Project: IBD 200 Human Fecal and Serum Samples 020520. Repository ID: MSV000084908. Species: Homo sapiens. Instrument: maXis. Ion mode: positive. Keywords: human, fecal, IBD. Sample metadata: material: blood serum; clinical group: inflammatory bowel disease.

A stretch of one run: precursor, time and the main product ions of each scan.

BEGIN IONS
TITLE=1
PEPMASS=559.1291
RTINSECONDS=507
177.003 3
339.257 5
355.073 4
357.062 7
559.130 100
END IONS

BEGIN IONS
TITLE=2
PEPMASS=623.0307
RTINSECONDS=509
393.970 11
413.977 5
415.974 10
455.985 10
457.983 5
475.995 12
477.989 18
540.006 73
558.018 21
623.031 100
END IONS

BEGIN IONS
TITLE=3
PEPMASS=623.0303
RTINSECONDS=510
351.957 6
393.972 9
415.972 7
455.989 16
475.992 9
477.990 20
540.005 72
541.012 9
558.021 11
623.028 100
END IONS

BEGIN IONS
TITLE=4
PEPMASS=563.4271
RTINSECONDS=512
151.040 5
247.165 10
248.170 6
339.253 100
340.253 28
491.224 5
506.363 5
561.132 5
561.414 4
563.430 16
END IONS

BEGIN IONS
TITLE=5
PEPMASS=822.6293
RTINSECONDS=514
103.074 5
133.086 9
146.983 7
184.075 100
185.075 12
186.083 5
762.585 10
808.585 5
820.613 7
822.632 11
END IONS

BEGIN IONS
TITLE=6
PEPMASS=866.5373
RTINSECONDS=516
146.982 14
184.071 9
603.538 13
749.510 21
750.510 9
806.561 21
808.580 100
809.579 41
810.596 16
866.543 20
END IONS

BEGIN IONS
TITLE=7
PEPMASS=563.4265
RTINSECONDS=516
184.071 15
339.249 100
340.253 31
467.247 18
506.353 17
533.808 17
561.400 16
563.427 69
END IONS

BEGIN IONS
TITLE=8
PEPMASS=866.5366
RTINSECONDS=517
603.532 20
604.537 17
625.522 15
749.499 24
806.567 21
808.583 100
809.586 71
810.593 23
811.601 14
866.538 36
END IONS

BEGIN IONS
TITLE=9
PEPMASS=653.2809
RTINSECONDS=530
311.095 8
329.096 23
409.061 29
541.159 31
542.165 11
597.220 100
598.225 33
599.219 8
650.676 8
653.280 51
END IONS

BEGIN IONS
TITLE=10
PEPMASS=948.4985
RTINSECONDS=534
749.507 17
782.561 9
806.556 9
808.578 100
809.589 52
810.589 40
811.602 7
832.568 7
834.661 8
948.506 12
END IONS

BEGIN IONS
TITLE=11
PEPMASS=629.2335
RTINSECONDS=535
299.113 4
331.102 100
332.108 21
343.103 37
629.239 9
END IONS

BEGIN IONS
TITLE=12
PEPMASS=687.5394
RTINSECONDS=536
184.073 100
185.079 11
253.167 6
331.103 8
347.286 5
353.079 10
461.272 5
643.184 7
651.216 16
652.194 5
END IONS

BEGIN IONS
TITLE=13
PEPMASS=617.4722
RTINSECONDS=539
237.106 4
264.267 6
335.218 4
337.236 4
339.251 7
477.988 12
540.004 28
558.012 13
615.458 12
617.476 100
END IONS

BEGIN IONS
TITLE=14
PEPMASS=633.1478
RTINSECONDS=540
223.064 3
225.053 2
281.057 1
299.063 2
355.070 2
356.073 2
357.069 6
361.021 1
374.094 1
633.149 100
END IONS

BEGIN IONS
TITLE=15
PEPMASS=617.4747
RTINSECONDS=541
264.267 5
337.236 8
339.251 16
393.980 5
455.986 6
476.000 5
477.988 7
540.001 21
615.454 8
617.475 100
END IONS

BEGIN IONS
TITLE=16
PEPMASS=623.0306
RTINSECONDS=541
331.955 7
393.972 13
413.976 8
455.988 21
475.995 16
477.989 34
540.006 83
541.000 8
558.015 19
623.030 100
END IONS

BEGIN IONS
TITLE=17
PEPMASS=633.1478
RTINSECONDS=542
89.062 2
223.062 3
224.072 2
301.057 3
355.067 4
356.073 6
357.068 10
358.068 2
429.086 2
633.150 100
END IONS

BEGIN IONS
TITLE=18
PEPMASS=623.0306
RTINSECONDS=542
393.973 12
413.982 7
415.976 10
455.985 9
475.996 8
477.992 23
540.005 67
558.014 22
619.486 11
623.029 100
END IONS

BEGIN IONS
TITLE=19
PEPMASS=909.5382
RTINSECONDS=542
283.020 100
284.022 9
305.982 73
306.983 16
627.527 13
628.530 12
649.510 17
650.521 9
907.526 11
909.532 69
END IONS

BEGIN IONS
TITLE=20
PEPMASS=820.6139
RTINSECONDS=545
184.074 100
185.076 11
757.514 18
758.517 8
759.525 10
762.577 9
816.596 14
817.600 11
818.599 11
820.613 8
END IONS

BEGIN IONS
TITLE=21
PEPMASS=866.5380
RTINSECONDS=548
146.985 7
603.525 14
625.512 12
749.517 13
750.511 10
751.524 7
808.584 100
809.581 47
810.599 28
811.598 9
END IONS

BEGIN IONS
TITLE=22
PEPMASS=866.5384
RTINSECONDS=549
603.531 18
604.549 11
697.528 15
698.511 11
749.502 23
808.583 100
809.581 56
810.592 22
811.591 12
866.541 36
END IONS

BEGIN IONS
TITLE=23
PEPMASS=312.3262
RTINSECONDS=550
74.059 4
88.075 19
97.104 6
100.075 5
102.091 7
144.138 4
184.890 5
237.110 4
242.247 4
312.326 100
END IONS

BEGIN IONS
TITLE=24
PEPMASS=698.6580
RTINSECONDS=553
146.982 4
360.323 100
361.327 21
362.332 4
514.459 14
515.464 7
638.454 12
639.453 6
END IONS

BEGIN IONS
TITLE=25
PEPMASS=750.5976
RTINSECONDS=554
89.060 6
133.086 7
184.074 60
301.137 5
413.265 100
414.266 27
415.269 7
638.445 4
697.521 7
748.596 4
END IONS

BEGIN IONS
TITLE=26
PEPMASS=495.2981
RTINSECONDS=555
158.155 13
184.076 6
184.888 5
495.297 100
END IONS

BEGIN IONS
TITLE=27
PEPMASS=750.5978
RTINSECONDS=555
89.061 11
101.060 10
133.088 16
184.072 100
185.080 22
363.286 13
413.268 69
414.272 35
606.554 11
638.456 14
END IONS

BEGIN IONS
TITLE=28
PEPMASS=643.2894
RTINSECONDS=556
137.099 6
264.269 6
361.230 29
641.329 9
641.469 22
643.289 100
END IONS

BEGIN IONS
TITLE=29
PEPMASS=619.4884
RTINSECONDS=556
339.251 75
340.255 14
393.970 12
475.989 15
477.987 27
509.180 14
540.004 72
558.014 21
617.476 47
619.488 100
END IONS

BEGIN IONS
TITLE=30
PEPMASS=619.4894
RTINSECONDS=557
337.236 10
339.250 100
340.253 17
455.984 13
475.993 11
477.988 22
540.005 57
558.014 21
617.477 21
619.488 91
END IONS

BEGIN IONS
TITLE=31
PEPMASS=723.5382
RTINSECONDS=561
146.982 6
159.138 7
184.074 43
185.078 6
540.471 100
541.475 43
664.465 100
665.467 43
666.474 7
723.540 59
END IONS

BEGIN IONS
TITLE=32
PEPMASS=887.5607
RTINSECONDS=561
89.060 6
147.107 6
341.306 28
342.312 6
627.534 100
628.533 38
629.543 28
630.558 8
723.534 10
885.496 6
END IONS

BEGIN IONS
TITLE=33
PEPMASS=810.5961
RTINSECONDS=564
146.983 5
184.074 100
185.078 5
625.516 5
749.506 6
808.579 12
810.597 12
END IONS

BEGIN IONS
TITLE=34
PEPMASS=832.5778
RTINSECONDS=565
86.096 16
146.984 10
184.074 100
649.513 28
650.515 11
773.505 31
774.505 11
774.572 12
775.520 13
832.577 51
END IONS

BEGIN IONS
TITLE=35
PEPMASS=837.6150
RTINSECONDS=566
146.982 8
184.073 100
577.516 8
651.529 8
723.535 7
775.512 7
776.537 7
833.587 8
834.595 15
835.606 14
END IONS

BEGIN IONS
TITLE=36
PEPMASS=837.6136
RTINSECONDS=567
146.981 9
184.074 100
577.515 10
651.532 8
775.526 10
833.583 10
833.637 5
834.590 34
835.595 18
837.604 7
END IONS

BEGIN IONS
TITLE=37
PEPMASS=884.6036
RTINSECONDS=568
133.085 2
159.140 1
283.017 1
341.302 5
627.532 15
628.534 5
629.545 7
880.470 2
882.482 2
884.605 100
END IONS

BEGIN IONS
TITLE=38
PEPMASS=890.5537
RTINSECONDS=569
341.307 25
627.531 100
628.537 72
629.545 61
630.555 27
723.541 23
832.578 26
834.594 21
886.606 54
887.625 24
END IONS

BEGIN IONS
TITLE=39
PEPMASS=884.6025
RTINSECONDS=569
103.076 1
147.104 2
283.026 1
305.989 2
341.303 4
342.309 1
627.534 15
628.536 4
629.546 5
884.603 100
END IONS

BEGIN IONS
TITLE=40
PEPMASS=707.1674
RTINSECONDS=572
125.000 5
184.074 49
185.077 22
186.079 6
355.071 12
356.072 6
357.065 7
359.030 4
373.097 9
707.167 100
END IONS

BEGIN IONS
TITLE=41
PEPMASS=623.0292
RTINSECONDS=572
339.254 8
393.967 9
415.971 6
455.982 6
476.004 8
477.987 16
540.005 70
541.008 10
558.017 19
623.028 100
END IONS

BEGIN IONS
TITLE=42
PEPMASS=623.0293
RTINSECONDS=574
290.930 7
393.970 12
413.971 11
455.987 13
475.991 12
477.988 27
540.004 76
541.013 10
558.014 25
623.030 100
END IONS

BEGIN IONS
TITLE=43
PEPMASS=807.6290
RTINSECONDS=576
184.074 100
185.077 5
749.506 4
END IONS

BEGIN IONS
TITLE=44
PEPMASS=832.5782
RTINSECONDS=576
146.983 47
184.074 64
627.531 18
649.515 72
650.516 25
651.525 25
773.509 58
774.507 29
775.519 28
832.577 100
END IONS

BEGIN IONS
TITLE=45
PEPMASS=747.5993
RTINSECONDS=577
184.074 100
185.077 8
605.547 20
606.553 11
END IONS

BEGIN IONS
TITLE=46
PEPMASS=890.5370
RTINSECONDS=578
341.305 16
627.532 100
628.541 35
629.546 58
630.548 25
773.510 26
832.580 52
833.576 49
834.584 22
890.542 18
END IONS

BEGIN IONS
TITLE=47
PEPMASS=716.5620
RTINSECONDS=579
184.075 100
252.268 9
264.270 54
265.270 15
282.283 10
506.488 11
518.498 21
519.493 14
536.507 13
698.547 19
END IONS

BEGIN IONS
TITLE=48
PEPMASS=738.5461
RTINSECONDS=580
89.060 13
117.090 4
133.087 4
184.075 100
185.078 7
186.078 5
597.481 6
681.486 4
735.575 4
738.546 79
END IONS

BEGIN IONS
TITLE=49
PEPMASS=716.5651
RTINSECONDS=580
184.074 100
237.242 9
252.269 25
264.268 82
265.270 16
506.492 11
518.492 31
519.489 10
536.498 14
698.549 8
END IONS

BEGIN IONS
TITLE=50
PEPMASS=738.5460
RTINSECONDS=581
89.060 4
184.074 100
185.081 6
676.401 5
681.480 6
735.411 4
738.544 87
END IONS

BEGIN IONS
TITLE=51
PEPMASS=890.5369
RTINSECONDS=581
341.307 26
627.531 95
628.540 30
629.540 44
630.549 29
723.546 14
773.505 20
832.580 100
833.582 37
834.587 30
END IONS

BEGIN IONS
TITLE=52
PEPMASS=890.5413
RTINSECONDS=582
341.304 25
627.530 100
628.533 45
629.547 37
649.509 16
773.513 24
832.580 85
833.577 45
834.590 27
890.538 22
END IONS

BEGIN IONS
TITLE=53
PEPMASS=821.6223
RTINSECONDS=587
184.074 100
185.072 4
638.583 4
758.512 5
759.529 6
819.617 7
821.632 13
END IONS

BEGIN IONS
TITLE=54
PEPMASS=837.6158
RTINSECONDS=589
146.982 14
184.073 100
650.521 15
651.522 24
774.511 16
775.513 24
776.514 16
833.586 21
834.590 41
835.600 29
END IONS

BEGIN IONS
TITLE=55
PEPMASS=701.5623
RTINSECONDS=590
184.074 100
185.077 8
252.269 7
264.269 93
265.271 15
282.279 12
502.496 5
504.503 5
520.510 15
682.563 5
END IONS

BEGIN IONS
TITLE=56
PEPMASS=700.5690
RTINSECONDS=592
184.074 70
185.076 4
252.269 10
264.268 100
265.272 16
282.280 12
502.495 8
520.506 16
521.514 6
682.561 7
END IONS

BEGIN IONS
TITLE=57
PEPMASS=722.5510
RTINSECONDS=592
184.073 19
489.301 1
540.473 3
541.485 3
542.483 2
560.506 1
664.462 4
665.476 2
685.432 3
722.550 100
END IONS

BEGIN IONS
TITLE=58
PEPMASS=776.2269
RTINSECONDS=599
184.074 100
223.064 26
281.051 22
297.082 22
299.064 19
355.069 80
356.070 27
357.068 23
371.104 30
429.088 28
END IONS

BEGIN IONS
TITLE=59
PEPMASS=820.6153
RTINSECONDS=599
89.061 10
146.980 5
184.074 100
185.077 8
186.079 6
305.979 6
759.526 5
816.577 5
817.606 6
818.604 16
END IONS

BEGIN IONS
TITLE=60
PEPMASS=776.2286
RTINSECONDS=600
184.074 100
223.063 33
299.062 21
341.016 20
355.069 100
356.069 37
359.027 22
371.101 39
429.088 24
445.119 25
END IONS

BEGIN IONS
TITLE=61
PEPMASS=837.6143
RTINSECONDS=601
146.982 15
184.074 100
651.526 21
775.516 15
776.525 7
782.566 15
833.590 7
834.593 36
835.598 14
837.614 10
END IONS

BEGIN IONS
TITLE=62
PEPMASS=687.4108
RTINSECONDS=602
85.067 5
184.073 96
185.076 16
311.147 6
367.171 5
415.120 5
498.248 5
685.428 34
685.519 5
687.413 100
END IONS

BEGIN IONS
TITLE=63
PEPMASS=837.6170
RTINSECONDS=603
146.983 9
184.074 100
651.528 17
652.531 9
775.520 16
776.531 14
782.562 14
834.594 41
835.600 22
837.610 16
END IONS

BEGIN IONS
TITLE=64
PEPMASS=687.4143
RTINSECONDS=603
123.126 5
139.078 6
184.073 100
185.077 5
197.071 6
569.863 5
685.435 38
685.527 5
687.414 49
END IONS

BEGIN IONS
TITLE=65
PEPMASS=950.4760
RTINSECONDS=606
146.987 11
184.073 24
724.481 12
781.603 8
782.559 100
783.568 44
784.567 20
808.568 11
832.584 11
834.595 9
END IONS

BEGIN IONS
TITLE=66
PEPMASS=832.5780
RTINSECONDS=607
146.983 35
184.073 100
649.516 36
650.526 13
651.527 26
652.534 13
773.501 38
775.526 34
776.528 22
832.579 61
END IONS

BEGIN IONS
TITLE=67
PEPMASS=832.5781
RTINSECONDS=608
146.980 17
184.074 100
649.515 19
650.517 10
651.533 20
652.525 9
773.505 27
774.508 16
775.530 32
832.581 68
END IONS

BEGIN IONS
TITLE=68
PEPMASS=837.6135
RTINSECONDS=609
184.074 100
651.528 7
775.518 13
776.587 6
782.564 15
783.571 8
833.583 7
834.597 25
835.599 11
837.608 8
END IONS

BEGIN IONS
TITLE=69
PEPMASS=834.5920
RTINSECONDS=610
146.982 19
184.074 100
185.077 10
649.518 15
651.525 11
773.504 15
774.512 12
775.522 17
832.579 31
834.598 33
END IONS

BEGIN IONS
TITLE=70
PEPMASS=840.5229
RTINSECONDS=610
184.074 100
185.077 9
305.979 5
723.489 9
782.566 21
783.562 14
836.611 10
837.606 12
838.623 5
840.518 8
END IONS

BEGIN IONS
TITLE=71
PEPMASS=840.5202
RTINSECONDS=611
184.073 100
185.074 10
577.511 9
653.535 4
723.496 12
782.563 51
783.565 17
836.615 15
837.613 18
838.624 8
END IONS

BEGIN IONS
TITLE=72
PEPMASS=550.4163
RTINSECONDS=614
105.071 71
109.104 58
119.086 100
133.102 54
145.102 49
157.103 69
173.130 68
185.134 53
225.164 57
291.121 44
END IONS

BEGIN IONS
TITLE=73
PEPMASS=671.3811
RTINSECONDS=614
184.073 7
219.099 5
338.339 5
671.378 100
END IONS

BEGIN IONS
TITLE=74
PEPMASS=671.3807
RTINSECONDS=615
138.065 6
325.166 4
338.347 7
613.514 4
671.380 100
END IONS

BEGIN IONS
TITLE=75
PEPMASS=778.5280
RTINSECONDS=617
86.096 12
146.982 41
184.074 100
355.069 10
577.515 24
599.501 41
600.506 23
723.487 59
723.546 12
724.490 14
END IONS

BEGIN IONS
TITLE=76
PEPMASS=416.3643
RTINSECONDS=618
82.945 6
122.073 6
123.079 13
150.068 20
151.075 100
152.082 22
153.085 6
191.107 29
205.121 5
416.363 12
END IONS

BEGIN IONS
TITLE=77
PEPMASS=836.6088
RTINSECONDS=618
146.982 13
184.075 100
651.521 17
652.529 9
774.516 15
775.517 19
782.563 16
833.590 19
834.589 28
836.607 30
END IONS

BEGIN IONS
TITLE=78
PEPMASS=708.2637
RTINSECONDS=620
184.075 8
651.197 8
652.471 9
667.236 100
668.234 49
669.230 70
670.224 17
685.239 6
685.285 5
708.261 16
END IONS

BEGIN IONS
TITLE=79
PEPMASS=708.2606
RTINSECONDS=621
123.043 6
651.193 10
652.479 8
667.234 100
668.240 25
669.233 49
670.232 14
671.215 9
685.235 6
708.259 8
END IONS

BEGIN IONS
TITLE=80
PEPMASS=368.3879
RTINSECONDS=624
83.086 10
111.081 7
158.152 6
195.101 4
214.218 11
309.166 5
368.388 100
END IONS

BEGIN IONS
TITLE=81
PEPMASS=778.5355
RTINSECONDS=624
146.982 50
184.073 100
355.072 14
577.515 19
599.498 56
600.498 12
722.535 9
723.490 88
724.493 21
775.607 8
END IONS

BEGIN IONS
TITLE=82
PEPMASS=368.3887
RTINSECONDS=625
88.077 11
102.093 14
116.109 7
123.042 4
179.070 5
214.219 9
256.258 5
270.274 5
283.035 4
368.387 100
END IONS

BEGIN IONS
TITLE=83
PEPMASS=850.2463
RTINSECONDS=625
281.052 15
341.015 19
355.069 100
356.069 31
357.066 20
371.099 83
372.100 21
429.086 36
430.091 16
445.116 24
END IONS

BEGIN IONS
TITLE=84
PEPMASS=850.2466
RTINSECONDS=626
223.064 18
299.061 20
355.069 100
356.069 40
357.066 19
371.101 64
372.100 24
373.094 18
429.088 35
445.118 22
END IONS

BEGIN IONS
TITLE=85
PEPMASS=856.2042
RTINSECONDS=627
355.069 71
356.070 58
357.065 73
358.066 34
371.101 41
372.100 35
373.099 56
374.092 24
431.080 39
856.205 100
END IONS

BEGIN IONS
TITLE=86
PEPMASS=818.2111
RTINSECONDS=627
184.074 100
185.077 15
221.084 23
239.096 21
281.051 18
285.009 15
299.062 20
355.068 67
356.067 29
357.065 24
END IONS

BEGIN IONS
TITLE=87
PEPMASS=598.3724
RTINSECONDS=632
124.088 100
125.093 21
179.070 6
184.888 6
221.120 6
293.134 7
295.150 6
337.304 5
595.267 9
595.314 6
END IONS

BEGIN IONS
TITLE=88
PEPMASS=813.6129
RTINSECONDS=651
184.073 100
185.076 11
809.574 4
810.592 12
811.590 8
END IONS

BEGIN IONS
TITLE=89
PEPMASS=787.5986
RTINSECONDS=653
146.982 12
164.009 8
184.073 100
185.078 6
600.499 6
645.481 20
646.487 8
725.487 6
743.451 7
784.571 6
END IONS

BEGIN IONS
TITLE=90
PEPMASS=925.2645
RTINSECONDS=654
297.082 18
355.068 100
356.067 41
357.066 26
359.025 21
371.099 98
372.102 36
429.085 51
430.084 21
445.116 42
END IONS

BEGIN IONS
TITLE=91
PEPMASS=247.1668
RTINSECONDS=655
80.948 9
83.061 12
107.059 6
108.063 5
124.087 100
148.087 13
END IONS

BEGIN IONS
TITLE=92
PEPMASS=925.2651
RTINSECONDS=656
299.062 19
355.068 79
356.066 21
371.098 100
372.101 15
373.104 15
429.088 45
430.087 20
431.090 20
445.116 31
END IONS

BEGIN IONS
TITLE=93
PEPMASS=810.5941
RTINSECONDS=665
146.981 15
184.073 100
185.075 11
262.252 11
625.519 9
639.492 14
749.503 18
808.474 22
808.573 14
810.592 16
END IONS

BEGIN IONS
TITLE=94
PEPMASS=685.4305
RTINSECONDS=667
123.043 10
132.985 5
184.073 6
265.105 4
302.959 4
329.153 4
601.536 3
683.409 5
683.595 5
685.427 100
END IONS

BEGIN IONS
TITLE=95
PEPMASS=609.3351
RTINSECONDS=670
121.065 4
123.045 4
132.985 8
197.080 4
251.093 4
253.104 4
293.133 4
533.333 4
607.305 5
609.334 100
END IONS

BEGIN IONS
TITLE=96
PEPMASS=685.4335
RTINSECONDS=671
137.059 6
138.063 4
181.083 5
209.157 3
237.103 3
325.161 4
500.329 4
623.423 4
683.435 6
685.424 100
END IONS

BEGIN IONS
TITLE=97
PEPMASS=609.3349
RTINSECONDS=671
260.115 5
367.042 5
375.246 6
391.142 6
397.184 7
607.307 12
609.333 100
END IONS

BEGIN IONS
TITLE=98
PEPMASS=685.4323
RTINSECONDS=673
64.979 1
123.046 1
184.076 1
323.181 1
341.155 1
349.154 1
385.179 1
618.334 1
683.320 1
685.429 100
END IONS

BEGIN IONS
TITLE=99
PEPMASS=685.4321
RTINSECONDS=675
685.428 100
END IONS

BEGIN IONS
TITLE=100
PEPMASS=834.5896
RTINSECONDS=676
173.077 100
184.073 26
651.520 7
665.501 10
685.428 15
773.484 6
775.519 13
777.536 7
832.564 10
834.580 24
END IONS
